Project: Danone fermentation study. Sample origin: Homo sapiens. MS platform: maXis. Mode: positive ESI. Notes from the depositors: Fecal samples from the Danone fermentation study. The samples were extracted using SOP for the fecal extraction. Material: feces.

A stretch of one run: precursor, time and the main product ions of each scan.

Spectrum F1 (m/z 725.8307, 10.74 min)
226.958(3) 287.698(2) 554.874(2) 648.642(2) 685.321(2) 685.366(2) 685.435(41) 686.437(18) 687.445(2) 704.483(3) 706.143(5) 706.802(2) 722.516(3) 723.154(2) 723.597(5) 724.016(3) 724.243(4) 725.829(100)

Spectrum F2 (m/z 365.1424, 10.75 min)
90.976(73) 92.982(5) 108.980(4) 129.979(3) 158.883(4) 158.963(73) 159.202(3) 159.969(3) 162.999(8) 226.952(100) 228.966(4) 230.979(3) 243.090(3) 294.996(3) 297.149(6) 301.301(5) 322.974(5) 347.252(4) 354.748(5) 362.992(4) 363.242(10)

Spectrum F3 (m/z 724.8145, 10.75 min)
87.044(4) 158.965(3) 177.012(4) 226.956(8) 276.855(4) 420.880(4) 429.280(5) 685.436(56) 686.390(5) 686.439(23) 687.437(4) 700.813(4) 704.486(4) 705.508(4) 706.163(4) 706.838(4) 721.519(4) 721.629(4) 722.563(4) 723.149(8) 724.813(100)

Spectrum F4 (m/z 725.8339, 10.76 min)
226.951(2) 229.144(2) 420.881(1) 487.323(2) 685.433(31) 686.436(12) 687.442(4) 705.463(2) 706.155(2) 706.492(3) 709.489(2) 723.488(1) 723.609(2) 723.727(2) 723.842(4) 723.995(3) 724.174(3) 724.249(5) 725.828(100)

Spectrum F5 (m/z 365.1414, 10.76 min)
89.991(5) 90.977(98) 95.012(5) 111.977(5) 158.965(99) 163.001(9) 176.083(3) 226.915(5) 226.951(100) 227.952(7) 228.975(5) 229.085(5) 230.070(3) 230.174(4) 230.988(9) 243.098(5) 257.982(4) 300.985(3) 302.054(3) 336.070(4) 363.163(6) 363.242(17)

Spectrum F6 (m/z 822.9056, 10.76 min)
87.045(9) 158.962(10) 226.952(28) 365.129(9) 399.300(14) 416.201(7) 430.910(4) 515.891(5) 601.528(5) 655.930(4) 705.967(5) 786.524(5) 786.816(5) 791.524(5) 795.025(5) 797.288(5) 802.895(16) 803.215(18) 803.554(21) 803.908(8) 804.220(7) 819.695(10) 820.243(9) 820.557(15) 820.699(10) 820.785(5) 820.897(11) 820.974(5) 821.056(9) 821.162(5) 821.299(7) 822.897(100)

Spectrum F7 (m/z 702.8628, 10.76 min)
90.977(7) 158.965(24) 207.191(3) 226.951(100) 294.938(8) 362.924(13) 365.135(3) 430.909(44) 431.913(9) 498.903(11) 566.902(6) 669.447(3) 684.358(4) 698.952(9) 699.477(18) 699.975(11) 700.573(4)

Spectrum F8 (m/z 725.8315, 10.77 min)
87.046(2) 158.964(1) 226.955(3) 247.828(3) 337.098(1) 430.923(1) 685.374(2) 685.436(26) 686.441(11) 687.429(3) 706.151(3) 706.801(1) 709.474(1) 709.744(2) 709.995(1) 722.476(1) 723.161(2) 723.245(1) 723.487(3) 723.573(3) 723.828(2) 724.004(2) 724.249(4) 725.831(100)

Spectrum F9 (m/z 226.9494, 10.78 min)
90.977(100) 158.964(38)

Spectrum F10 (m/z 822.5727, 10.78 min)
101.068(3) 216.921(4) 226.950(15) 244.164(3) 351.223(5) 399.305(6) 447.894(3) 500.131(3) 500.914(3) 513.351(4) 755.537(3) 763.269(3) 785.512(3) 786.514(5) 786.551(5) 802.827(5) 802.896(7) 803.569(8) 803.941(3) 806.222(5) 818.220(4) 818.862(3) 819.489(4) 819.669(7) 820.565(10) 820.659(4) 820.702(4) 821.057(10) 822.566(100)

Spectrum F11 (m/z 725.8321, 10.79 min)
81.033(2) 226.952(3) 325.223(3) 655.569(1) 685.324(1) 685.436(25) 686.351(2) 686.441(10) 687.454(4) 690.463(1) 705.796(3) 706.139(4) 706.468(1) 710.483(2) 723.182(1) 723.495(1) 723.598(2) 724.002(5) 724.178(2) 724.213(3) 724.259(2) 724.327(1) 725.833(100)

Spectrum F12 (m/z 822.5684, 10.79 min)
87.047(4) 90.975(4) 186.128(3) 200.123(3) 226.953(15) 261.107(3) 397.292(5) 399.300(5) 430.921(5) 515.891(3) 541.986(3) 559.512(3) 656.584(3) 686.448(4) 757.518(4) 785.499(5) 795.568(3) 802.204(4) 802.531(5) 802.889(8) 803.220(11) 803.546(5) 803.688(3) 803.889(3) 807.626(4) 809.421(4) 819.659(3) 819.888(4) 820.241(5) 820.484(5) 820.578(5) 820.651(4) 821.005(4) 822.567(100)

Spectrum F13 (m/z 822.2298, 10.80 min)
101.067(4) 177.018(4) 226.952(16) 247.828(3) 345.255(3) 399.317(5) 496.329(3) 582.799(3) 583.386(4) 685.422(4) 686.445(3) 702.888(3) 725.509(3) 759.257(3) 785.503(4) 786.526(6) 796.870(3) 802.878(12) 803.225(9) 803.549(4) 803.882(4) 818.028(3) 818.219(5) 818.601(3) 818.671(6) 819.667(7) 819.843(3) 820.114(3) 820.233(4) 820.566(8) 820.672(5) 820.707(5) 822.231(100)

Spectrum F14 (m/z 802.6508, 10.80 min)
90.977(11) 136.112(20) 158.960(19) 200.886(10) 226.951(56) 233.173(8) 362.924(17) 420.918(8) 430.917(28) 445.262(8) 498.896(16) 734.665(100) 735.663(37) 736.668(16) 764.793(10) 782.842(12) 798.698(8) 798.853(11) 799.583(10) 799.638(11) 799.741(22) 799.944(14) 800.081(9) 800.532(13) 800.634(10) 800.690(8) 802.641(15)

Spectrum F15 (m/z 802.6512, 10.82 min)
101.074(7) 136.111(10) 158.969(11) 175.132(7) 226.950(51) 247.835(7) 362.929(11) 430.911(42) 498.904(11) 566.899(6) 734.440(6) 734.662(100) 735.669(44) 736.693(11) 757.679(7) 767.547(6) 777.540(5) 799.615(12) 799.656(12) 799.747(7) 799.844(5) 800.033(7) 800.629(6) 800.669(7)

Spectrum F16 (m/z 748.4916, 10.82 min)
81.029(8) 158.963(15) 226.952(32) 331.185(28) 337.105(9) 354.242(8) 362.929(9) 430.908(17) 554.876(8) 615.575(17) 621.132(10) 689.485(8) 689.988(8) 701.468(8) 709.374(21) 724.823(15) 725.085(11) 725.493(84) 725.833(100) 726.058(10) 726.162(66) 726.507(43) 726.838(8) 731.634(9) 734.681(9) 744.494(43) 744.583(12) 744.833(48) 745.184(38) 745.516(17) 745.589(21) 745.826(11) 746.019(8) 746.625(13) 746.750(10) 748.493(33)

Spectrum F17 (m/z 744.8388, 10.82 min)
149.136(18) 150.129(21) 155.109(11) 158.965(18) 200.951(15) 226.948(31) 335.998(13) 343.280(11) 362.931(14) 469.917(14) 474.952(20) 539.009(16) 595.364(11) 676.583(15) 680.900(12) 691.341(16) 695.220(12) 707.126(14) 722.039(14) 724.238(12) 725.166(19) 725.497(70) 725.837(100) 726.162(88) 726.503(31) 726.823(21) 727.163(24) 729.138(14) 731.075(13) 741.486(15) 741.625(19) 742.595(13) 743.009(21) 744.829(99)

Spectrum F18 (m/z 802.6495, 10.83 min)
158.962(6) 226.951(75) 234.106(6) 256.964(6) 294.946(9) 362.926(21) 407.354(6) 430.917(17) 498.904(11) 561.354(6) 566.878(9) 596.898(6) 634.882(6) 680.455(7) 715.985(8) 734.664(100) 735.502(7) 735.579(5) 735.676(40) 736.672(15) 737.670(7) 756.651(10) 757.647(5) 759.521(8) 777.693(6) 798.557(6) 798.750(6) 798.859(6) 799.539(9) 799.656(11) 799.688(9) 800.366(9) 800.534(9) 800.633(12)

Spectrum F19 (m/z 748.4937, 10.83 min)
158.966(8) 163.004(5) 226.955(39) 269.091(5) 273.102(6) 331.192(15) 435.279(5) 437.196(7) 474.822(6) 615.582(11) 692.062(6) 703.400(6) 707.028(8) 709.387(11) 724.806(10) 725.160(10) 725.498(100) 725.829(94) 726.070(7) 726.168(30) 726.495(25) 726.813(7) 727.169(8) 741.494(6) 744.507(28) 744.630(5) 744.829(49) 745.168(40) 745.502(14) 745.542(11) 745.615(10) 746.635(8) 748.498(10)

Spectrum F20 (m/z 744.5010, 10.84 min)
150.128(21) 158.963(10) 200.954(13) 226.949(33) 265.960(12) 335.223(14) 362.931(19) 429.279(15) 430.911(12) 469.931(14) 655.452(9) 665.305(10) 713.472(11) 723.105(9) 724.250(13) 724.812(14) 725.164(14) 725.501(100) 725.829(49) 726.020(9) 726.162(36) 726.443(9) 726.506(40) 726.833(9) 729.161(9) 741.469(20) 741.514(12) 741.591(12) 742.491(16) 742.566(9) 744.499(83)

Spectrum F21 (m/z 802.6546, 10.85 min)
90.978(11) 158.964(8) 226.953(42) 286.982(6) 298.358(5) 301.211(6) 324.905(7) 362.921(15) 417.008(5) 430.910(18) 437.184(7) 464.385(6) 489.315(9) 498.906(15) 640.895(6) 681.647(8) 734.662(100) 735.674(51) 736.663(12) 737.669(8) 756.658(5) 757.635(9) 778.030(5) 790.989(6) 799.578(7) 799.649(8) 799.691(6) 800.061(6) 800.531(13) 800.629(9)

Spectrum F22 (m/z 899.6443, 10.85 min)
200.950(7) 226.949(50) 284.971(6) 337.100(7) 339.194(9) 347.256(7) 353.903(7) 361.225(6) 363.951(9) 531.335(8) 559.529(13) 587.553(17) 588.554(6) 588.898(6) 613.410(7) 624.857(6) 632.691(6) 725.824(6) 735.665(7) 764.557(9) 811.933(7) 826.784(7) 850.605(6) 865.113(7) 879.602(7) 880.953(7) 881.120(9) 895.534(6) 895.713(12) 895.973(7) 896.820(6) 897.341(6) 897.590(6) 897.674(8) 897.730(24) 899.652(100)

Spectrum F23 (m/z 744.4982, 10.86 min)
87.041(13) 124.855(8) 150.127(16) 226.955(26) 259.172(8) 362.926(13) 374.245(11) 399.253(8) 400.949(11) 401.249(9) 404.925(8) 430.916(9) 431.916(8) 622.671(9) 628.022(10) 672.625(13) 724.242(9) 724.824(14) 725.157(11) 725.490(78) 725.840(79) 726.176(50) 726.507(20) 726.838(13) 740.470(8) 741.633(8) 742.508(11) 742.537(16) 744.496(100)

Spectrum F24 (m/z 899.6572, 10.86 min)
101.072(5) 158.961(7) 223.110(5) 226.954(40) 243.935(6) 269.134(6) 279.992(5) 280.099(7) 288.173(6) 289.105(5) 294.944(8) 343.223(7) 362.932(9) 435.307(6) 559.510(5) 588.557(8) 615.016(6) 615.439(9) 694.845(6) 706.078(6) 724.245(5) 727.509(6) 807.210(6) 851.840(7) 879.596(19) 880.257(7) 880.399(6) 880.612(7) 883.848(6) 895.720(8) 896.661(8) 896.947(11) 897.354(7) 897.660(7) 897.736(30) 899.652(100)

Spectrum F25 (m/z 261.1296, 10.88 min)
90.965(2) 90.980(7) 104.042(4) 123.081(2) 156.866(4) 159.078(2) 166.077(5) 189.089(7) 206.116(3) 243.115(3) 261.131(100)

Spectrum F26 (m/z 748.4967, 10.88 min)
90.979(8) 226.951(39) 337.231(6) 362.933(7) 430.915(13) 437.193(6) 556.969(6) 653.338(6) 725.495(74) 725.831(100) 726.174(73) 726.498(18) 726.771(6) 726.847(13) 729.549(8) 743.648(7) 743.908(6) 744.515(24) 744.678(9) 744.831(100) 744.963(9) 745.171(76) 745.489(25) 745.578(6) 745.633(14) 745.847(20) 746.562(6) 746.595(8) 746.648(7)

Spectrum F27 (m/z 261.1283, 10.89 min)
90.978(1) 122.062(2) 124.899(2) 136.002(2) 137.072(2) 143.081(1) 176.178(2) 192.061(1) 204.105(1) 205.120(2) 207.114(1) 225.132(2) 258.823(1) 261.130(100)

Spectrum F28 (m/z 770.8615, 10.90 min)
110.076(5) 150.129(6) 158.967(29) 226.950(100) 227.956(7) 229.806(6) 310.091(4) 362.928(26) 430.867(5) 430.916(28) 431.915(5) 498.899(26) 566.888(18) 567.895(8) 634.880(10) 706.150(4) 725.495(5) 725.828(11) 726.170(6) 734.915(5) 744.158(5) 744.502(18) 744.836(19) 745.177(15) 745.511(12) 767.499(10) 767.589(6) 767.637(17) 767.771(7) 768.035(9) 768.280(6) 768.314(5) 768.657(13) 768.781(8) 768.859(9) 769.202(15)

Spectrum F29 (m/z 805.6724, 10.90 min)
90.976(19) 156.142(5) 158.965(18) 226.950(58) 255.178(5) 273.182(5) 362.923(25) 363.941(6) 430.915(15) 467.841(5) 498.907(10) 566.892(5) 566.932(5) 570.236(5) 631.379(5) 634.996(5) 677.443(5) 702.863(5) 733.643(7) 734.667(100) 735.663(61) 736.675(25) 737.677(5) 758.843(6) 782.859(5) 801.594(7) 801.656(7) 802.213(9) 802.546(13) 802.635(6) 802.884(48) 803.219(37) 803.548(21) 803.648(12) 803.891(33) 805.668(69)

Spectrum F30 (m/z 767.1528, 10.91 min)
101.071(52) 102.073(6) 158.964(24) 226.924(11) 226.951(100) 255.158(5) 270.985(6) 294.937(6) 353.266(4) 362.926(15) 430.298(5) 430.908(21) 463.356(5) 498.903(38) 566.888(5) 634.879(13) 725.486(6) 725.842(5) 726.154(5) 726.495(13) 744.166(25) 744.492(26) 744.832(10) 745.160(10) 745.502(6) 746.172(5) 756.552(5) 757.595(5) 763.510(9) 763.786(5) 763.836(6) 764.175(12) 764.512(19) 764.596(5) 765.508(15) 765.638(10)

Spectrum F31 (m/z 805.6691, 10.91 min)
119.991(7) 132.969(7) 158.964(41) 226.909(6) 226.953(63) 265.966(7) 270.990(8) 362.922(25) 396.928(7) 430.914(13) 483.316(7) 498.905(13) 569.312(6) 634.896(7) 639.880(6) 640.599(6) 678.020(6) 734.665(100) 735.240(6) 735.675(53) 736.681(20) 743.611(7) 756.652(7) 780.859(11) 801.616(7) 802.196(21) 802.536(30) 802.620(15) 802.777(6) 802.886(31) 803.222(58) 803.452(6) 803.554(46) 803.647(9) 803.875(14) 805.670(80)

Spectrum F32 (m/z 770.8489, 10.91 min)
90.979(5) 101.072(4) 133.086(5) 147.118(4) 158.964(20) 226.951(100) 228.952(5) 294.907(6) 294.940(9) 295.972(5) 355.836(4) 362.927(36) 375.933(4) 430.911(27) 498.899(32) 566.883(14) 634.871(9) 702.681(4) 702.864(12) 725.494(16) 725.835(19) 734.010(4) 744.168(25) 744.507(11) 744.824(23) 745.183(15) 748.187(4) 756.104(5) 767.640(5) 768.062(5) 768.178(4) 768.266(4) 768.302(4) 768.654(13) 768.865(7) 769.203(7)

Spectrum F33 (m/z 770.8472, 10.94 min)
90.975(5) 158.964(25) 162.995(4) 226.950(100) 227.955(4) 294.941(6) 297.000(4) 298.971(5) 362.895(7) 362.925(14) 362.957(5) 363.931(4) 420.887(4) 430.914(34) 431.909(5) 498.898(34) 499.907(4) 566.890(20) 634.876(13) 702.567(4) 702.896(4) 725.484(4) 725.826(6) 728.809(4) 744.134(5) 744.170(7) 744.505(26) 744.838(16) 745.176(19) 749.851(7) 767.504(4) 767.608(7) 767.657(10) 767.778(8) 768.641(9) 768.854(10)

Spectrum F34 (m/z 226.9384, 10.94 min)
90.977(100) 158.965(33)

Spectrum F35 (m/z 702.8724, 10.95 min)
158.964(56) 226.952(100) 285.253(3) 293.202(4) 362.924(18) 365.136(5) 371.239(3) 430.913(52) 431.920(9) 432.920(5) 454.967(3) 498.903(16) 566.884(11) 656.610(4) 669.428(6) 670.470(4) 691.155(5) 698.949(6) 699.456(10) 699.975(4) 700.151(5) 700.474(6) 700.789(6) 701.149(4)

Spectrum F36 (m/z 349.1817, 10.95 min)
80.948(4) 148.088(4) 149.062(5) 196.989(8) 202.156(3) 268.070(9) 319.134(5) 347.173(5) 349.182(100)

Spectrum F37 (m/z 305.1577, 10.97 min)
91.053(10) 129.975(1) 170.034(2) 212.240(6) 232.131(2) 264.126(2) 303.144(4) 305.158(100)

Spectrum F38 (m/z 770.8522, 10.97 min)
90.977(11) 150.129(5) 158.965(29) 162.995(7) 211.904(5) 226.951(100) 227.963(6) 228.958(4) 243.946(8) 294.933(9) 362.928(22) 363.924(6) 370.138(4) 430.913(29) 498.899(16) 500.901(4) 566.887(31) 702.640(5) 702.873(6) 722.676(5) 725.494(14) 726.175(7) 733.492(4) 744.147(10) 744.187(6) 744.498(24) 744.831(17) 745.168(21) 745.504(7) 748.520(5) 767.599(8) 767.648(10) 767.779(23) 768.515(5) 768.595(6) 769.204(6)

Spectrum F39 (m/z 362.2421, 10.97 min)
90.977(56) 158.964(43) 163.067(4) 226.870(3) 226.952(100) 360.366(3) 362.242(98)

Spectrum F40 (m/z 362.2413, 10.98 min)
90.977(32) 158.963(35) 159.007(2) 159.971(2) 163.072(3) 226.951(54) 227.952(2) 271.070(2) 354.037(2) 360.172(3) 360.236(2) 360.368(3) 362.241(100)
